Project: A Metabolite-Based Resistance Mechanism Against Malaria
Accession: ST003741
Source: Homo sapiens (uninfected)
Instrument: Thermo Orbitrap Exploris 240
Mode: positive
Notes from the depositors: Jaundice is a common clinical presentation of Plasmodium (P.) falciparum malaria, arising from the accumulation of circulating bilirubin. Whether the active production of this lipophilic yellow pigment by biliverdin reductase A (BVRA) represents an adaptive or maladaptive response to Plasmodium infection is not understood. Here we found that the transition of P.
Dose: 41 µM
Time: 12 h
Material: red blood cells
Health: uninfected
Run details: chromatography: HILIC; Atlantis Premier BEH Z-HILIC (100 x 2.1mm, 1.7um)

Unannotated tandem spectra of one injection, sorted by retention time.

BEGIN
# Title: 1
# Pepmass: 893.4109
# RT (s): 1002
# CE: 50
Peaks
Peak: 418.210 / 626
Peak: 633.159 / 675
Peak: 654.358 / 1000
END

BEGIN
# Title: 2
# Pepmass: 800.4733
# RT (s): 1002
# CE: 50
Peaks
Peak: 798.207 / 1000
END

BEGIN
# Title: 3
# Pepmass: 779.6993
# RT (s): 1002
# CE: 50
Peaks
Peak: 443.277 / 1000
Peak: 508.629 / 840
Peak: 709.543 / 858
END

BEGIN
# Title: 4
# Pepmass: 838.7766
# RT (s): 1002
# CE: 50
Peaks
Peak: 91.055 / 251
Peak: 110.071 / 1000
Peak: 120.081 / 471
END

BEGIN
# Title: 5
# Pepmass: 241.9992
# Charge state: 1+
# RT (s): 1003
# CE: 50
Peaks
Peak: 54.155 / 620
Peak: 55.446 / 667
Peak: 93.957 / 581
Peak: 93.969 / 821
Peak: 100.455 / 685
Peak: 218.984 / 782
Peak: 228.429 / 1000
END

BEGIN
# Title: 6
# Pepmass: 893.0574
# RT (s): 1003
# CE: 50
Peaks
Peak: 476.263 / 544
Peak: 554.297 / 648
Peak: 683.391 / 672
Peak: 728.921 / 547
Peak: 850.434 / 667
Peak: 890.180 / 712
Peak: 890.914 / 1000
END

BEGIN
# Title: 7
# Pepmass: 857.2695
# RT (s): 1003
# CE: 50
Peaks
Peak: 480.388 / 638
Peak: 719.535 / 543
Peak: 851.453 / 1000
END

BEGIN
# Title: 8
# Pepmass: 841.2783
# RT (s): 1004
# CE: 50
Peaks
Peak: 402.955 / 230
Peak: 429.806 / 224
Peak: 467.187 / 369
Peak: 513.242 / 255
Peak: 538.238 / 228
Peak: 553.303 / 494
Peak: 629.344 / 255
Peak: 637.338 / 280
Peak: 654.359 / 1000
Peak: 655.351 / 373
Peak: 706.403 / 338
Peak: 767.450 / 662
Peak: 829.458 / 284
END

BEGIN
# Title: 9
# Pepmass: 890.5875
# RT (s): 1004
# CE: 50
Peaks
Peak: 400.162 / 255
Peak: 441.197 / 335
Peak: 494.264 / 281
Peak: 553.312 / 526
Peak: 654.361 / 1000
Peak: 656.360 / 300
Peak: 678.370 / 275
Peak: 692.690 / 364
Peak: 749.449 / 636
Peak: 751.420 / 287
Peak: 767.442 / 766
Peak: 768.448 / 335
Peak: 771.408 / 281
Peak: 794.424 / 431
Peak: 795.406 / 350
Peak: 820.477 / 610
Peak: 866.512 / 358
Peak: 867.498 / 312
END

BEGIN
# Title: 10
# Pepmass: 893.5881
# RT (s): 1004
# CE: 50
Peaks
Peak: 476.261 / 1000
Peak: 767.428 / 907
END

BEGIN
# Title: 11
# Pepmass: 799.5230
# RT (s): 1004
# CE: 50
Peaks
Peak: 528.227 / 506
Peak: 547.623 / 478
Peak: 637.346 / 491
Peak: 654.362 / 1000
Peak: 767.441 / 578
END

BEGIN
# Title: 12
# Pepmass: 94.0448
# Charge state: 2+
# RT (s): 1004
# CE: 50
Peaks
Peak: 62.024 / 377
Peak: 71.029 / 1000
Peak: 71.530 / 105
Peak: 73.532 / 193
Peak: 80.034 / 71
Peak: 82.537 / 434
Peak: 94.045 / 159
END

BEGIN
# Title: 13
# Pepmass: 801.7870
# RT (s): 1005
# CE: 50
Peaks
Peak: 856.120 / 890
Peak: 1692.309 / 1000
END

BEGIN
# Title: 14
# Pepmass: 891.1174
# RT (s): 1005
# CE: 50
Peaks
Peak: 412.222 / 347
Peak: 441.192 / 349
Peak: 467.188 / 299
Peak: 467.265 / 416
Peak: 476.259 / 286
Peak: 553.304 / 684
Peak: 607.342 / 353
Peak: 609.338 / 331
Peak: 636.844 / 329
Peak: 654.359 / 1000
Peak: 655.361 / 452
Peak: 767.441 / 956
Peak: 768.456 / 416
Peak: 820.481 / 435
Peak: 824.747 / 357
Peak: 866.504 / 764
END

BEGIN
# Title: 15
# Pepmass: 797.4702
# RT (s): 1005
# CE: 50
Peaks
Peak: 467.192 / 580
Peak: 524.244 / 477
Peak: 553.311 / 550
Peak: 654.360 / 1000
Peak: 656.881 / 433
Peak: 706.651 / 442
Peak: 767.433 / 723
Peak: 768.437 / 458
END

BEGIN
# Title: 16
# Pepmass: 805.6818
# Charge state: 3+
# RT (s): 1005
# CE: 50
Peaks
Peak: 209.103 / 1000
Peak: 354.600 / 854
Peak: 395.722 / 715
Peak: 575.604 / 913
Peak: 845.465 / 984
Peak: 1225.395 / 937
END

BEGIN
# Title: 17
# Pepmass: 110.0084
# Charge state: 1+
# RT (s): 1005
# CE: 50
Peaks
Peak: 44.304 / 839
Peak: 78.678 / 956
Peak: 86.993 / 1000
Peak: 100.024 / 910
END

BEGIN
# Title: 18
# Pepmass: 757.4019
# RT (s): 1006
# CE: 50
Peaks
Peak: 467.193 / 562
Peak: 636.846 / 535
Peak: 654.345 / 857
Peak: 757.408 / 1000
END

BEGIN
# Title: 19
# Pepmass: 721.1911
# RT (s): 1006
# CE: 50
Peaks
Peak: 589.613 / 1000
Peak: 631.799 / 836
END

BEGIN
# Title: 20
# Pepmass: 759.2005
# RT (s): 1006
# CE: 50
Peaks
Peak: 728.025 / 692
Peak: 756.800 / 1000
END

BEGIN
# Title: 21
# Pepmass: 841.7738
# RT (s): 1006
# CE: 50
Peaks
Peak: 467.187 / 318
Peak: 553.310 / 341
Peak: 566.300 / 265
Peak: 637.331 / 309
Peak: 654.359 / 1000
Peak: 767.445 / 846
Peak: 790.418 / 315
Peak: 807.431 / 328
END

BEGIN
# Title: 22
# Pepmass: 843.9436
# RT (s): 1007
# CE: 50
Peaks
Peak: 437.582 / 778
Peak: 482.277 / 1000
Peak: 578.798 / 942
Peak: 767.445 / 961
END

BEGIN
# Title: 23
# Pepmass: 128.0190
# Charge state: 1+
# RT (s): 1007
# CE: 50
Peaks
Peak: 51.224 / 261
Peak: 53.148 / 250
Peak: 68.950 / 264
Peak: 82.065 / 1000
Peak: 91.325 / 267
END

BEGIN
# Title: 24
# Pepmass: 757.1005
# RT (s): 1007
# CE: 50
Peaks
Peak: 587.747 / 570
Peak: 654.358 / 1000
Peak: 752.907 / 702
END

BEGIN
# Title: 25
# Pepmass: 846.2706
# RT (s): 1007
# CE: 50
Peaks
Peak: 429.031 / 1000
END

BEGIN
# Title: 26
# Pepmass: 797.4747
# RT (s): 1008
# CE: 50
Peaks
Peak: 484.285 / 365
Peak: 553.309 / 408
Peak: 623.355 / 354
Peak: 654.364 / 1000
Peak: 655.355 / 517
Peak: 656.355 / 327
Peak: 750.419 / 448
Peak: 753.451 / 293
Peak: 767.438 / 774
Peak: 768.436 / 530
Peak: 772.433 / 370
Peak: 793.224 / 428
END

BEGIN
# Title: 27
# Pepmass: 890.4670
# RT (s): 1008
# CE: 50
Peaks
Peak: 445.207 / 356
Peak: 466.295 / 280
Peak: 524.246 / 276
Peak: 530.287 / 287
Peak: 546.262 / 370
Peak: 553.305 / 566
Peak: 637.330 / 331
Peak: 654.364 / 831
Peak: 708.367 / 289
Peak: 726.381 / 366
Peak: 749.440 / 339
Peak: 750.412 / 263
Peak: 767.442 / 1000
Peak: 768.446 / 322
Peak: 772.426 / 352
Peak: 772.930 / 280
Peak: 820.479 / 356
Peak: 866.501 / 534
END

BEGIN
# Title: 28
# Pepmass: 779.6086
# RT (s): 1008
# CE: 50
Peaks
Peak: 404.385 / 1000
Peak: 729.511 / 905
END

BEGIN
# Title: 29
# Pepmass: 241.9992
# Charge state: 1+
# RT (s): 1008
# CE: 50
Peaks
Peak: 140.763 / 1000
Peak: 147.054 / 926
END

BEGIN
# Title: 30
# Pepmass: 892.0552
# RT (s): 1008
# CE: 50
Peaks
Peak: 445.205 / 445
Peak: 467.187 / 500
Peak: 497.215 / 582
Peak: 654.363 / 745
Peak: 767.442 / 843
Peak: 772.431 / 862
Peak: 820.457 / 559
Peak: 869.955 / 608
Peak: 892.043 / 1000
END

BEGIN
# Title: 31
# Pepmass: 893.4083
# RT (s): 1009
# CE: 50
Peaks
Peak: 654.361 / 1000
Peak: 768.440 / 810
END

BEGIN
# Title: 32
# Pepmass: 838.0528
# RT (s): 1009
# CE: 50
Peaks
Peak: 110.071 / 1000
Peak: 163.121 / 530
Peak: 196.914 / 579
Peak: 266.306 / 500
END

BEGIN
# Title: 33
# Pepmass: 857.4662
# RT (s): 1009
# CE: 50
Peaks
Peak: 816.548 / 1000
END

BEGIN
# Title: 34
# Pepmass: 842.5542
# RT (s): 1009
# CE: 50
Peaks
Peak: 448.241 / 345
Peak: 537.247 / 321
Peak: 553.309 / 687
Peak: 637.311 / 427
Peak: 654.361 / 1000
Peak: 757.419 / 396
Peak: 767.439 / 739
Peak: 772.402 / 431
Peak: 836.114 / 606
END

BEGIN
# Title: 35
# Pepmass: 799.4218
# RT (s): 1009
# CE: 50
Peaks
Peak: 434.938 / 558
Peak: 767.438 / 1000
END

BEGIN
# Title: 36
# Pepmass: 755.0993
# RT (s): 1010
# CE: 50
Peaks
Peak: 80.456 / 897
Peak: 225.039 / 984
Peak: 359.611 / 1000
END

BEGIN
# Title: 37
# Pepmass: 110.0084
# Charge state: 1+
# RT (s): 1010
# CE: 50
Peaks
Peak: 42.338 / 778
Peak: 60.818 / 839
Peak: 84.259 / 1000
Peak: 90.014 / 964
END

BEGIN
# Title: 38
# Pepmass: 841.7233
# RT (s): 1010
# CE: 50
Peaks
Peak: 400.162 / 298
Peak: 467.189 / 426
Peak: 524.253 / 340
Peak: 538.226 / 345
Peak: 553.311 / 662
Peak: 554.304 / 326
Peak: 654.361 / 1000
Peak: 693.375 / 311
Peak: 708.351 / 310
Peak: 749.430 / 385
Peak: 767.451 / 789
Peak: 768.445 / 285
Peak: 772.421 / 484
Peak: 772.925 / 295
Peak: 795.431 / 295
Peak: 807.440 / 328
Peak: 820.484 / 427
Peak: 838.290 / 290
END

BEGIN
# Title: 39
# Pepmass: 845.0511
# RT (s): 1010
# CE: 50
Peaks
Peak: 524.260 / 529
Peak: 654.355 / 1000
Peak: 728.377 / 655
END

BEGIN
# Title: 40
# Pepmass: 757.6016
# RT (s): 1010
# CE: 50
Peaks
Peak: 553.311 / 1000
END

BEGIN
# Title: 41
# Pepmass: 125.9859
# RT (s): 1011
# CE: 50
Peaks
Peak: 55.663 / 589
Peak: 65.813 / 531
Peak: 68.636 / 508
Peak: 72.371 / 540
Peak: 99.075 / 589
Peak: 108.045 / 1000
END

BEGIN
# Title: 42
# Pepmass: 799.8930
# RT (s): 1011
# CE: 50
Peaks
Peak: 800.375 / 1000
Peak: 855.241 / 649
Peak: 1055.590 / 587
Peak: 2102.248 / 550
Peak: 2406.543 / 606
END

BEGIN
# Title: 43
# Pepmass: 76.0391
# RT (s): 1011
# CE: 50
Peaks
Peak: 55.685 / 960
Peak: 59.227 / 978
Peak: 68.098 / 1000
END

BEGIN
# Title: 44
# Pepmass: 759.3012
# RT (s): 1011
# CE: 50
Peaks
Peak: 587.814 / 891
Peak: 654.353 / 1000
END

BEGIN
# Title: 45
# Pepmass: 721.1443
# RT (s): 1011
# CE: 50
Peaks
Peak: 485.719 / 1000
Peak: 570.787 / 967
END

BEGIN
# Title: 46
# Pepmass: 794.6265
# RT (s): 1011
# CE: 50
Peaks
Peak: 84.080 / 550
Peak: 110.071 / 1000
Peak: 113.037 / 425
Peak: 120.080 / 555
Peak: 154.888 / 424
Peak: 324.372 / 479
Peak: 668.694 / 451
Peak: 758.572 / 512
Peak: 781.752 / 403
END

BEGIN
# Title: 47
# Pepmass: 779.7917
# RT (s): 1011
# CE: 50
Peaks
Peak: 427.137 / 1000
END

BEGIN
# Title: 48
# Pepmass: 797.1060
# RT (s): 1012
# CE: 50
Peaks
Peak: 400.157 / 190
Peak: 467.183 / 290
Peak: 468.193 / 183
Peak: 524.250 / 262
Peak: 553.311 / 568
Peak: 554.288 / 275
Peak: 601.308 / 242
Peak: 636.847 / 240
Peak: 637.329 / 372
Peak: 654.356 / 1000
Peak: 655.360 / 398
Peak: 656.367 / 269
Peak: 693.384 / 325
Peak: 708.360 / 191
Peak: 714.370 / 247
Peak: 724.381 / 211
Peak: 762.424 / 242
Peak: 767.445 / 811
END

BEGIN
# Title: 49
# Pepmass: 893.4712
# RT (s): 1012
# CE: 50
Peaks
Peak: 412.088 / 478
Peak: 654.358 / 948
Peak: 713.298 / 548
Peak: 767.442 / 1000
Peak: 788.729 / 521
Peak: 877.525 / 729
END

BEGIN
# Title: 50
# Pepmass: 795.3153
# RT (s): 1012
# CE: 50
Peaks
Peak: 84.081 / 819
Peak: 110.071 / 1000
Peak: 369.689 / 506
Peak: 633.402 / 479
END

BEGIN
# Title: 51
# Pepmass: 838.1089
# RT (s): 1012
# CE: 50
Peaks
Peak: 110.071 / 1000
Peak: 120.080 / 794
Peak: 129.103 / 791
Peak: 163.888 / 543
Peak: 201.898 / 514
Peak: 475.986 / 531
Peak: 735.067 / 610
END

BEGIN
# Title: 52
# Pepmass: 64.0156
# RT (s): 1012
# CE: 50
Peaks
Peak: 45.771 / 1000
Peak: 48.021 / 864
Peak: 60.074 / 930
END

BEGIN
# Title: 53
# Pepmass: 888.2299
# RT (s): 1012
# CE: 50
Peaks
Peak: 101.071 / 261
Peak: 110.072 / 1000
Peak: 129.102 / 370
Peak: 379.338 / 222
END

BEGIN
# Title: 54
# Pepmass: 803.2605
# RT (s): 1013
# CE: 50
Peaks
Peak: 84.081 / 674
Peak: 86.096 / 372
Peak: 110.071 / 1000
Peak: 120.081 / 373
Peak: 129.102 / 340
END

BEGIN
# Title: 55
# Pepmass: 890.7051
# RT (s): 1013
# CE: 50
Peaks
Peak: 445.208 / 248
Peak: 467.189 / 298
Peak: 476.264 / 222
Peak: 484.290 / 238
Peak: 546.259 / 227
Peak: 553.307 / 501
Peak: 554.285 / 236
Peak: 637.323 / 256
Peak: 654.352 / 796
Peak: 655.359 / 326
Peak: 696.363 / 234
Peak: 749.443 / 350
Peak: 767.439 / 1000
Peak: 768.442 / 438
Peak: 791.411 / 239
Peak: 795.423 / 270
Peak: 820.478 / 427
Peak: 866.500 / 506
END

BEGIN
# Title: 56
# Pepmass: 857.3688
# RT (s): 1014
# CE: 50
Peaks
Peak: 509.423 / 693
Peak: 570.362 / 700
Peak: 726.424 / 681
Peak: 854.015 / 1000
Peak: 854.507 / 916
END

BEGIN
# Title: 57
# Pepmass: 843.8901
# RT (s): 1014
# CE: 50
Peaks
Peak: 553.308 / 954
Peak: 654.366 / 851
Peak: 767.432 / 947
Peak: 791.392 / 1000
END

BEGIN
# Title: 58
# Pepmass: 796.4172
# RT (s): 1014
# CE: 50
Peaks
Peak: 441.195 / 693
Peak: 767.444 / 1000
Peak: 778.880 / 731
END

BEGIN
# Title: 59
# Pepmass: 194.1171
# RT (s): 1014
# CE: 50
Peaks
Peak: 58.065 / 181
Peak: 107.049 / 165
Peak: 128.955 / 106
Peak: 135.044 / 1000
Peak: 194.117 / 354
END

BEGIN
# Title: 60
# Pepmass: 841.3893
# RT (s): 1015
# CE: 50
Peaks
Peak: 400.162 / 306
Peak: 453.212 / 258
Peak: 467.189 / 279
Peak: 524.247 / 253
Peak: 538.227 / 277
Peak: 553.312 / 448
Peak: 637.331 / 289
Peak: 654.358 / 1000
Peak: 655.363 / 389
Peak: 693.376 / 335
Peak: 749.441 / 296
Peak: 767.442 / 868
Peak: 768.447 / 403
Peak: 772.427 / 271
Peak: 807.425 / 231
Peak: 813.410 / 251
Peak: 820.470 / 339
Peak: 830.795 / 232
END

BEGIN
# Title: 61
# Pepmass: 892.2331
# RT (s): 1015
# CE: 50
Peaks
Peak: 654.362 / 845
Peak: 701.357 / 740
Peak: 767.436 / 914
Peak: 772.933 / 1000
Peak: 886.480 / 716
END

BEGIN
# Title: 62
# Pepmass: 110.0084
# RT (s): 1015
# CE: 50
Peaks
Peak: 56.187 / 1000
END

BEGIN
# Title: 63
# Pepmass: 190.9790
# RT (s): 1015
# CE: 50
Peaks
Peak: 49.198 / 325
Peak: 53.297 / 287
Peak: 105.963 / 1000
Peak: 119.371 / 319
Peak: 145.483 / 290
Peak: 148.625 / 313
Peak: 187.254 / 426
END

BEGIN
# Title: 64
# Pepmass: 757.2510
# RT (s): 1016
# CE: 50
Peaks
Peak: 654.359 / 1000
END

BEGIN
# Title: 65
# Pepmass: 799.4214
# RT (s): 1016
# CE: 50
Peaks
Peak: 441.192 / 1000
Peak: 467.189 / 686
Peak: 767.456 / 843
Peak: 768.445 / 879
END

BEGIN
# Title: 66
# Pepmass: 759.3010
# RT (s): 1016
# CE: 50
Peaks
Peak: 795.423 / 1000
Peak: 820.483 / 997
Peak: 859.646 / 875
END

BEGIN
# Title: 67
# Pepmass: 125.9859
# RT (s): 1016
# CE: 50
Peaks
Peak: 49.982 / 460
Peak: 84.960 / 708
Peak: 108.044 / 1000
END

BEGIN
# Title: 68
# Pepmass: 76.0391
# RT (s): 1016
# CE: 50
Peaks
Peak: 46.602 / 351
Peak: 47.615 / 366
Peak: 59.417 / 399
Peak: 72.933 / 403
Peak: 73.387 / 411
Peak: 76.039 / 1000
END

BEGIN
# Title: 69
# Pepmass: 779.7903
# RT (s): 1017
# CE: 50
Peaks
Peak: 404.492 / 742
Peak: 413.841 / 843
Peak: 417.574 / 822
Peak: 424.279 / 850
Peak: 437.196 / 825
Peak: 451.674 / 933
Peak: 493.688 / 821
Peak: 494.697 / 773
Peak: 614.299 / 973
Peak: 621.456 / 999
Peak: 624.520 / 762
Peak: 635.911 / 938
Peak: 648.628 / 1000
Peak: 726.730 / 960
Peak: 730.642 / 881
Peak: 762.622 / 839
END

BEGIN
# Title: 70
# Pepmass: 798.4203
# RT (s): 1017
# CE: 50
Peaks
Peak: 442.271 / 1000
Peak: 796.847 / 944
END

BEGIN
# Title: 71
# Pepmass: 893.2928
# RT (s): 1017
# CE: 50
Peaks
Peak: 654.357 / 1000
Peak: 767.447 / 739
Peak: 866.502 / 790
END

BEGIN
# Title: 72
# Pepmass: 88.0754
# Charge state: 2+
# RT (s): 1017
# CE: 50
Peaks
Peak: 42.359 / 104
Peak: 43.018 / 267
Peak: 43.412 / 99
Peak: 50.248 / 102
Peak: 61.620 / 90
Peak: 70.065 / 480
Peak: 76.588 / 113
Peak: 88.076 / 1000
Peak: 137.842 / 98
Peak: 161.378 / 93
END

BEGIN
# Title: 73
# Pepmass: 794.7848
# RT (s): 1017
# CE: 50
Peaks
Peak: 110.071 / 1000
Peak: 122.240 / 808
Peak: 198.339 / 834
Peak: 198.538 / 843
Peak: 228.411 / 815
END

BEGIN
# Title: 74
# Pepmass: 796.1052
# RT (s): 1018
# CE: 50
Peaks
Peak: 415.423 / 869
Peak: 415.493 / 802
Peak: 439.334 / 862
Peak: 440.963 / 870
Peak: 474.309 / 783
Peak: 476.304 / 953
Peak: 477.839 / 976
Peak: 502.305 / 848
Peak: 566.040 / 1000
Peak: 567.884 / 709
Peak: 668.600 / 808
Peak: 671.608 / 995
Peak: 683.410 / 906
Peak: 751.639 / 794
END
